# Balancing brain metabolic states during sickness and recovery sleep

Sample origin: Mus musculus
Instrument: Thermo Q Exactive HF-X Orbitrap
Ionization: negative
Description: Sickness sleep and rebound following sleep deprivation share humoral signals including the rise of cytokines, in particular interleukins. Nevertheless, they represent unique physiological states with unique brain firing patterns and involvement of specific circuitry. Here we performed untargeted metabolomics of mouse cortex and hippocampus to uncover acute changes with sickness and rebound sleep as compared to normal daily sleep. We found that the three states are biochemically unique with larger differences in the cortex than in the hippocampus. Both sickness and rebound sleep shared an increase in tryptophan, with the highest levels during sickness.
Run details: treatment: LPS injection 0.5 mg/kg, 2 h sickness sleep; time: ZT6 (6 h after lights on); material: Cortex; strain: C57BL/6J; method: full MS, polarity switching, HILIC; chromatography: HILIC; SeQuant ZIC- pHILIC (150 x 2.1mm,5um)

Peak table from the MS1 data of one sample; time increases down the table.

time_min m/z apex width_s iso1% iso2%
16.11 246.9040 5.6e5 7 - -
16.11 409.8375 5.2e5 4 - -
16.11 446.8232 5.2e5 6 - -
16.11 424.8289 4.7e5 5 - -
16.11 288.8956 4.7e5 7 - -
16.11 538.7801 4.3e5 5 - -
16.11 468.8049 3.8e5 3 - -
16.11 284.8981 3.5e5 9 - -
16.11 314.8796 3.5e5 6 - -
16.11 389.8412 3.4e5 5 - -
16.13 178.9339 3.9e6 8 - -
16.13 432.8157 1.8e6 5 - -
16.13 366.8439 1.6e6 7 - -
16.13 274.8871 1.5e6 7 - -
16.13 156.9518 9.8e5 6 - -
16.13 554.7544 3.6e5 5 - -
16.13 222.9238 2.8e5 9 - -
16.13 180.9321 2.7e5 7 - -
16.15 326.8514 2.9e6 6 - -
16.15 162.9475 1.7e6 5 - -
16.15 448.7899 1.4e6 5 - -
16.15 296.8948 4.9e5 8 - -
16.15 396.8251 4.4e5 6 - -
16.15 488.7826 4.4e5 6 - -
16.15 252.9050 3.9e5 10 - -
16.15 328.8497 3.3e5 6 - -
16.15 462.7974 2.9e5 6 - -
16.15 384.8161 2.8e5 5 - -
16.17 276.8535 4.1e6 5 4 26
16.17 157.1233 3.9e6 18 - -
16.17 78.9590 2.8e6 7 - -
16.17 342.8253 2.7e6 6 - -
16.17 234.8945 1.9e6 9 - -
16.17 382.8179 1.6e6 6 - -
16.17 200.9419 1.5e6 9 - -
16.17 464.7636 9.7e5 6 - -
16.17 140.9395 7.8e5 9 - -
16.17 262.8777 6.4e5 7 - -
16.17 161.9574 5.5e5 10 - -
16.17 344.8235 5.4e5 6 - -
16.17 304.8695 5.2e5 6 - -
16.17 412.7991 5.1e5 6 - -
16.17 356.8327 4.9e5 7 - -
16.17 244.9316 4.6e5 11 - -
16.17 504.7566 4.5e5 5 - -
16.17 520.7303 4.4e5 3 - -
16.17 586.7023 3.6e5 5 - -
16.17 466.7616 3.4e5 3 - -
16.17 478.7711 3.2e5 5 - -
16.17 602.6764 3.1e5 5 - -
16.17 494.7451 3.0e5 6 - -
16.19 95.9856 3.9e6 7 - -
16.19 290.8610 1.2e6 8 - -
16.19 398.7918 1.2e6 6 - -
16.19 480.7376 1.1e6 6 - -
16.19 194.9079 7.9e5 9 - -
16.19 282.8876 4.0e5 9 - -
16.19 400.7899 3.8e5 7 - -
16.19 482.7354 3.4e5 5 - -
16.19 116.9490 3.1e5 6 - -
16.19 334.8509 2.9e5 8 - -
16.21 73.0294 1.8e6 18 - -
16.21 360.7975 1.0e6 7 - -
16.21 428.7730 5.2e5 8 - -
16.21 372.8065 5.2e5 8 - -
16.21 510.7188 5.0e5 6 - -
16.21 116.9695 4.7e5 5 - -
16.21 536.7044 4.0e5 5 - -
16.21 174.9746 3.8e5 10 - -
16.21 618.6504 3.8e5 5 - -
16.21 322.8415 2.9e5 9 - -
16.22 358.7993 3.3e6 8 - -
16.22 414.7658 1.9e6 8 - -
16.22 320.8434 1.3e6 8 - -
16.22 496.7117 1.3e6 9 - -
16.22 416.7638 5.9e5 8 - -
16.22 552.6783 5.4e5 6 - -
16.22 420.7999 5.4e5 7 - -
16.22 160.9455 4.4e5 9 - -
16.22 596.6684 4.4e5 8 - -
16.22 634.6244 4.2e5 9 - -
16.22 548.6748 3.4e5 6 - -
16.22 116.9568 3.2e5 6 - -
16.22 458.7556 3.1e5 8 - -
16.22 160.9446 3.1e5 11 - -
16.24 157.1233 4.3e6 4 - -
16.24 143.1076 3.2e6 8 - -
16.24 84.0090 1.8e6 43 - -
16.24 177.9313 1.7e6 6 - -
16.24 119.0015 1.0e6 11 - -
16.24 183.9652 5.9e5 12 - -
16.24 498.7095 5.6e5 8 - -
16.26 250.8684 3.4e6 21 - -
16.26 216.9157 2.0e6 8 - -
16.26 312.8688 1.6e6 21 - -
16.26 171.1390 1.3e6 16 - -
16.26 350.8246 1.1e6 20 - -
16.26 141.9735 1.0e6 15 - -
16.26 398.8176 8.1e5 10 - -
16.26 93.0012 7.3e5 64 - -
16.26 210.8818 6.1e5 10 - -
16.26 568.6526 5.6e5 11 - -
16.26 252.8665 5.6e5 19 - -
16.26 438.7715 5.0e5 11 - -
16.26 242.8949 4.4e5 9 - -
16.26 360.8619 4.2e5 12 - -
16.26 636.6868 3.1e5 11 - -
16.28 156.9135 1.6e6 12 - -
16.28 74.9678 8.2e5 16 - -
16.28 240.8573 5.3e5 11 - -
16.28 308.8330 4.0e5 19 - -
16.28 268.8790 2.9e5 21 - -
16.30 430.7396 2.6e6 14 4 46
16.30 512.6854 2.1e6 12 6 51
16.30 306.8348 1.9e6 20 - -
16.30 298.8614 1.8e6 11 5 20
16.30 436.7736 1.5e6 12 - -
16.30 254.8717 8.4e5 11 - -
16.30 172.9259 6.3e5 11 - -
16.30 612.6422 5.9e5 12 - -
16.30 650.5985 5.0e5 11 21 70
16.30 174.9524 4.1e5 15 - -
16.30 536.7301 4.0e5 12 - -
16.30 450.7811 3.9e5 18 - -
16.30 614.6400 3.7e5 12 - -
16.30 218.9139 3.4e5 11 - -
16.30 574.6860 3.1e5 12 - -
16.30 179.9295 3.0e5 11 - -
16.30 674.6427 2.9e5 9 - -
16.32 474.7295 7.4e5 12 - -
16.32 570.6502 3.5e5 10 - -
16.32 476.7276 3.3e5 12 - -
16.34 160.9457 3.4e5 9 - -
16.34 160.9651 3.3e5 7 - -
16.36 112.0515 1.3e6 58 - -
16.36 388.7806 1.2e6 18 - -
16.36 412.8252 3.1e5 18 - -
16.37 78.9590 2.8e6 5 - -
16.39 664.6056 2.7e5 11 - -
16.41 444.7470 6.8e5 17 - -
16.41 564.6488 6.0e5 14 - -
16.41 526.6929 5.9e5 17 - -
16.41 488.7369 4.4e5 18 - -
16.41 390.7788 3.6e5 18 - -
16.41 528.6908 3.3e5 15 - -
16.41 626.6496 3.1e5 16 36 52
16.47 174.9517 7.1e5 16 - -
16.47 540.7004 4.7e5 8 36 32
16.47 464.7402 3.0e5 7 - -
16.49 502.7444 9.3e5 9 16 25
16.49 372.8066 4.6e5 7 - -
16.49 716.6651 3.1e5 8 - -
16.51 464.7882 2.0e6 8 - -
16.51 171.1391 1.3e6 6 - -
16.51 466.7859 3.3e5 9 45 23
16.51 524.7262 3.2e5 8 - -
16.53 426.8323 2.0e6 10 3 14
16.53 290.8610 8.3e5 10 - -
16.53 486.7704 6.0e5 8 - -
16.53 640.7529 5.3e5 8 - -
16.53 678.7090 4.0e5 8 - -
16.53 456.8016 3.5e5 7 35 -
16.53 700.6911 3.2e5 7 - -
16.54 157.1233 4.1e6 21 - -
16.54 94.9903 2.6e6 18 - -
16.54 448.8144 1.2e6 8 - -
16.54 662.7353 3.5e5 8 - -
16.54 296.8948 2.9e5 16 - -
16.56 93.0345 3.9e6 25 - -
16.56 138.0196 3.6e6 21 - -
16.56 171.1391 1.4e6 9 - -
16.56 602.7970 9.0e5 10 - -
16.56 624.7789 5.5e5 12 - -
16.58 143.1076 3.2e6 18 - -
16.58 78.9590 3.0e6 11 - -
16.58 129.0920 2.4e6 12 - -
16.58 388.8766 2.1e6 25 3 7
16.58 176.9607 1.5e6 12 - -
16.58 234.8945 1.0e6 18 - -
16.58 432.8404 4.1e5 17 - -
16.60 101.0607 4.1e6 27 - -
16.60 121.0294 3.9e6 52 - -
16.60 73.0294 1.8e6 23 - -
16.60 410.8584 1.3e6 21 - -
16.62 564.8407 1.5e6 44 5 -
16.62 740.8058 2.9e5 52 - -
16.64 174.9520 1.0e6 14 - -
16.64 608.8049 2.7e5 20 - -
16.66 196.9386 4.2e6 14 - -
16.66 219.1753 2.9e6 6 - -
16.66 129.0920 2.3e6 6 - -
16.66 586.8228 1.0e6 27 6 -
16.66 93.0013 8.0e5 18 - -
16.68 157.1233 4.2e6 27 - -
16.68 143.1076 3.3e6 7 - -
16.68 73.0294 1.9e6 14 - -
16.68 176.9607 1.5e6 7 - -
16.69 115.0763 4.4e6 5 - -
16.69 570.8487 4.5e5 63 - -
16.71 121.0294 3.9e6 6 - -
16.71 78.9589 2.7e6 6 - -
16.71 94.9903 2.4e6 7 - -
16.71 191.0197 5.1e5 153 - -
16.73 174.9634 2.9e5 16 - -
16.75 78.9590 3.4e6 10 - -
16.75 174.9528 9.9e5 7 - -
16.75 174.9374 8.9e5 11 - -
16.77 196.9385 4.4e6 10 - -
16.77 372.9024 2.8e6 141 - -
16.77 171.1390 1.5e6 11 - -
16.77 394.8843 5.9e5 36 - -
16.81 93.0345 3.9e6 10 - -
16.81 143.1076 3.0e6 6 - -
16.81 84.0090 1.6e6 8 - -
16.81 176.9607 1.5e6 9 - -
16.88 174.9519 1.0e6 15 - -
16.88 174.9749 9.2e5 23 - -
16.88 156.9423 2.9e5 21 - -
16.90 73.0294 1.9e6 8 - -
16.90 84.0091 1.6e6 8 - -
16.90 174.9522 8.7e5 18 - -
16.92 106.0410 5.1e5 7 - -
16.94 78.9590 3.1e6 8 - -
16.96 101.0607 4.1e6 15 - -
16.96 174.9610 1.0e6 154 - -
16.96 89.0244 9.5e5 16 - -
16.96 115.0400 8.7e5 35 7 -
16.96 174.9394 5.9e5 7 - -
16.96 156.9497 2.8e5 68 - -
16.98 73.0294 1.8e6 10 - -
17.03 174.9375 9.0e5 17 - -
17.05 171.1391 1.4e6 7 - -
17.09 101.0607 4.2e6 15 - -
17.09 78.9590 3.2e6 8 - -
17.09 129.0920 2.5e6 8 - -
17.09 212.9126 1.9e6 29 - -
17.11 93.0345 4.0e6 16 - -
17.11 176.9607 1.6e6 16 - -
17.11 93.0013 8.5e5 18 - -
17.16 171.1391 1.5e6 12 - -
17.20 78.9590 3.2e6 5 - -
17.22 89.0244 8.2e5 6 - -
17.22 156.9423 3.0e5 20 - -
17.22 350.9086 2.9e5 37 - -
17.26 112.0515 1.1e6 70 - -
17.26 115.0399 8.8e5 6 8 -
17.28 94.9903 2.5e6 19 - -
17.28 548.8667 2.2e6 147 - -
17.28 174.9621 8.7e5 10 - -
17.28 174.9645 2.9e5 10 - -
17.30 78.9590 3.4e6 15 - -
17.30 73.0294 1.9e6 16 - -
17.30 174.9522 1.1e6 26 - -
17.30 157.9493 4.2e5 149 - -
17.31 358.9065 5.0e5 134 - -
17.35 93.0345 4.2e6 15 - -
17.35 219.1754 3.4e6 62 - -
17.35 143.1076 3.2e6 41 - -
17.35 128.0352 2.7e6 48 - -
17.37 138.0196 3.8e6 8 - -
17.37 171.1391 1.6e6 16 - -
17.37 238.8917 9.1e5 128 - -
17.37 93.0013 8.6e5 18 - -
17.37 272.9241 8.4e5 147 - -
17.37 115.0400 8.1e5 12 - -
17.39 801.8230 2.7e5 54 - -
17.41 73.0294 2.0e6 12 - -
17.41 216.9252 6.5e5 56 - -
17.43 94.9806 4.4e6 9 - -
17.43 89.0244 1.0e6 11 - -
17.43 174.9737 4.5e5 8 - -
17.43 156.9306 2.9e5 64 - -
17.45 724.8328 4.7e5 118 - -
17.45 156.9424 3.2e5 23 - -
17.48 174.9375 9.3e5 12 - -
17.54 94.9806 4.2e6 7 - -
17.54 176.9358 3.9e5 151 - -
17.56 121.0294 4.3e6 37 - -
17.56 101.0607 4.3e6 20 - -
17.56 87.0451 3.2e6 85 - -
17.56 94.9903 2.3e6 14 - -
17.56 212.9125 1.2e6 11 - -
17.56 158.9503 4.2e5 151 - -
17.56 87.7311 3.6e5 147 - -
17.56 87.7320 2.7e5 147 - -
17.60 174.9623 5.1e5 10 - -
17.63 128.0352 2.6e6 14 - -
17.65 93.0345 4.3e6 19 - -
17.65 78.9590 3.0e6 7 - -
17.65 129.0920 2.4e6 6 - -
17.65 96.9696 1.4e6 8 - -
17.67 138.0196 3.9e6 9 - -
17.67 73.0294 2.0e6 7 - -
17.67 84.0090 1.7e6 8 - -
17.67 171.1390 1.5e6 8 - -
17.73 93.0345 4.0e6 5 - -
17.73 156.9498 3.0e5 95 - -
17.73 350.9333 2.9e5 145 - -
17.75 196.9385 2.6e6 11 - -
17.77 174.9519 1.2e6 14 - -
17.77 214.9366 7.3e5 97 - -
17.77 174.9634 3.9e5 18 - -
17.80 157.1233 4.3e6 7 12 -
17.80 121.0294 4.0e6 5 - -
17.80 138.0196 3.7e6 6 - -
17.80 84.0090 1.4e6 8 - -
17.80 174.9762 7.4e5 8 - -
17.82 93.0345 4.2e6 15 - -
17.82 78.9590 3.2e6 10 - -
17.82 219.1754 3.2e6 17 - -
17.82 73.0294 2.0e6 16 - -
17.82 171.1391 1.5e6 6 - -
17.82 174.9522 1.1e6 20 - -
17.82 374.8664 6.0e5 135 - -
17.82 332.9101 5.2e5 141 - -
17.82 527.8883 3.3e5 127 - -
17.82 350.9083 3.1e5 62 - -
17.84 94.9903 2.5e6 16 - -
17.86 115.0764 4.4e6 15 - -
17.86 171.1393 1.4e6 9 - -
17.88 176.9607 1.5e6 18 - -
17.90 138.0196 3.7e6 9 - -
17.90 196.9386 2.5e6 10 - -
17.93 101.0607 4.2e6 17 - -
17.93 121.0294 4.2e6 12 - -
17.95 94.9806 4.1e6 9 - -
17.95 528.8890 2.9e5 116 - -
17.97 84.0090 1.4e6 11 - -
18.01 129.0920 2.3e6 12 - -
18.01 174.9391 6.4e5 8 - -
18.01 156.9425 3.0e5 21 - -
18.01 350.9079 3.0e5 11 - -
18.03 115.0763 4.3e6 7 - -
18.03 166.9936 1.4e6 44 - -
18.05 176.9607 1.5e6 8 - -
18.07 94.9929 4.6e5 7 - -
18.08 96.9695 1.5e6 16 - -
18.08 212.9125 7.8e5 48 - -
18.10 351.9240 9.4e5 145 - -
18.10 216.9252 8.3e5 43 - -
18.12 94.9806 4.4e6 30 - -
18.12 78.9590 3.1e6 16 - -
18.12 702.8496 7.8e5 117 - -
18.14 121.0294 4.1e6 8 - -
18.14 93.0345 4.1e6 26 - -
18.14 138.0196 3.7e6 11 - -
18.14 87.0451 3.2e6 7 - -
18.14 219.1754 3.1e6 30 - -
18.14 84.0090 1.4e6 10 4 -
18.14 174.9522 9.9e5 34 - -
18.14 174.9739 4.4e5 18 - -
18.16 196.9386 2.4e6 9 2 -
18.16 73.0294 1.9e6 14 - -
18.18 157.1233 4.5e6 26 - -
18.18 101.0607 4.0e6 17 - -
18.18 352.9248 9.3e5 143 - -
18.18 878.8143 3.3e5 79 - -
18.20 121.0294 4.2e6 16 - -
18.20 87.0451 3.1e6 18 - -
18.20 176.9607 1.5e6 17 - -
18.22 94.9912 1.8e6 6 - -
18.27 89.0244 9.2e5 10 - -
18.29 115.0763 4.5e6 10 - -
18.29 129.0920 2.3e6 8 - -
18.37 112.0515 1.0e6 17 - -
18.37 174.9364 4.8e5 9 - -
18.39 138.0196 3.6e6 6 - -
18.39 129.0920 2.3e6 6 - -
18.40 128.0352 2.4e6 5 - -
18.42 143.1076 3.3e6 29 - -
18.42 89.0244 9.5e5 6 - -
18.42 372.8903 4.6e5 127 - -
18.46 73.0294 2.0e6 17 - -
18.46 171.1391 1.6e6 7 - -
18.48 93.0345 4.0e6 5 - -
18.48 84.0090 1.4e6 6 - -
18.50 196.9386 2.1e6 25 - -
18.54 93.0345 4.2e6 12 - -
18.54 87.0451 3.3e6 52 - -
18.54 94.9909 2.1e6 5 - -
18.54 174.9377 8.8e5 63 - -
18.54 550.8304 6.3e5 123 - -
18.55 275.8819 5.2e5 150 - -
18.55 129.0556 5.1e5 516 - -
18.57 94.9806 4.4e6 21 - -
18.57 157.1233 4.3e6 7 - -
18.57 78.9590 3.1e6 29 - -
18.57 548.8544 3.7e5 117 - -
18.57 350.9082 2.7e5 24 - -
18.59 128.0352 2.7e6 28 - -
18.59 726.7941 1.3e6 117 14 7
18.61 101.0607 4.0e6 9 - -
18.61 138.0196 3.7e6 7 - -
18.63 143.1077 3.1e6 7 - -
18.63 89.0244 9.7e5 9 - -
18.63 151.0400 6.6e5 28 - -
18.65 171.1391 1.6e6 15 - -
18.65 272.8875 2.7e5 143 - -
18.69 94.9929 6.9e5 15 - -
18.70 138.0196 3.7e6 10 - -
